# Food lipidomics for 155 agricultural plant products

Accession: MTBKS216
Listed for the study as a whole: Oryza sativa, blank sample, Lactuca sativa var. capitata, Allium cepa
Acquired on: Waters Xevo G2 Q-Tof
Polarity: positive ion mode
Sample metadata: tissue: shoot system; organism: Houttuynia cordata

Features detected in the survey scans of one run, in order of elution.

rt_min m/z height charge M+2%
2.43 784.471 3.1e3 - -
2.44 333.278 1.4e4 1 4
2.48 407.306 3.5e3 - -
2.52 583.413 2.6e4 1 -
2.52 565.402 8.1e3 - -
2.52 566.404 5.9e3 - -
2.56 601.421 7.0e4 1 7
2.56 600.415 6.7e4 - -
2.57 599.409 3.6e3 - -
2.57 636.417 3.0e3 1 -
2.57 181.123 2.5e3 - -
2.63 1128.325 6.0e3 1 -
2.63 1128.659 5.9e3 1 -
2.63 1128.996 5.4e3 - -
2.63 585.422 3.7e3 - -
2.64 347.293 8.2e3 1 -
2.64 786.487 6.7e3 1 14
2.65 607.292 8.4e3 1 9
2.66 282.222 9.0e3 1 -
2.67 350.247 8.1e4 1 -
2.79 284.293 2.8e4 1 -
2.79 762.489 1.9e4 1 12
2.79 800.505 4.4e3 - -
2.82 361.308 3.6e5 1 4
2.82 401.302 6.5e3 1 -
2.82 398.304 5.7e3 - -
2.82 379.318 5.1e3 - -
2.87 228.194 2.8e3 - -
2.90 333.278 7.5e3 1 -
2.93 601.422 6.6e4 1 8
2.93 599.406 3.3e3 - -
2.95 776.506 1.0e4 - -
2.95 824.552 2.8e3 1 -
2.96 449.351 4.6e4 1 6
2.96 773.521 5.7e3 1 -
2.96 611.466 4.9e3 1 11
2.96 808.558 4.4e3 - -
2.96 806.540 4.2e3 1 -
2.96 813.516 3.2e3 1 -
2.99 375.324 5.5e4 1 -
2.99 789.512 3.1e3 1 -
3.06 586.433 4.9e3 - -
3.08 347.293 3.1e3 - -
3.10 603.430 4.6e3 1 -
3.10 599.406 3.0e3 - -
3.12 391.283 6.7e4 1 4
3.12 378.278 2.6e4 - -
3.12 149.024 2.3e4 1 -
3.12 167.034 1.1e4 1 -
3.12 279.159 1.0e4 1 -
3.12 209.081 4.4e3 - -
3.15 389.340 1.3e5 1 -
3.17 371.314 9.3e3 1 -
3.17 659.478 8.2e3 1 11
3.21 856.522 2.5e4 1 19
3.21 657.565 5.8e3 1 -
3.23 351.325 2.9e4 1 -
3.27 361.309 1.8e5 1 4
3.27 585.426 1.9e4 1 9
3.27 584.421 1.6e4 - -
3.27 383.367 1.1e4 1 5
3.27 407.349 9.6e3 - -
3.27 580.458 6.8e3 - -
3.27 466.417 5.8e3 - -
3.30 378.336 2.3e4 1 -
3.30 403.355 1.2e4 - -
3.30 395.368 5.1e3 - -
3.30 592.457 4.5e3 - -
3.32 738.504 5.4e3 - -
3.34 338.341 2.6e4 1 -
3.34 449.350 1.6e4 - -
3.40 397.381 6.8e4 - -
3.40 595.475 1.9e4 1 -
3.40 365.341 4.8e3 - -
3.43 431.353 5.2e3 - -
3.43 419.313 4.9e3 1 -
3.47 551.423 2.2e5 1 10
3.47 337.309 1.1e5 1 3
3.47 568.426 6.7e4 - -
3.47 569.431 4.5e4 1 -
3.47 392.352 4.1e3 - -
3.50 337.308 3.8e4 - -
3.50 740.524 8.2e3 - -
3.50 567.418 6.0e3 - -
3.54 955.619 5.7e5 - -
3.54 571.472 5.7e4 - -
3.54 834.534 4.3e4 - -
3.54 833.519 3.2e4 - -
3.54 959.566 3.4e3 - -
3.57 760.513 8.0e4 1 -
3.57 379.357 5.4e3 - -
3.61 778.538 5.6e5 1 -
3.61 389.340 4.8e4 1 -
3.64 762.527 8.5e4 1 11
3.64 573.487 6.1e4 1 -
3.64 745.500 4.7e4 1 -
3.64 406.366 9.0e3 - -
3.64 1490.001 4.9e3 1 -
3.64 1507.030 3.7e3 - -
3.68 568.427 3.2e4 1 11
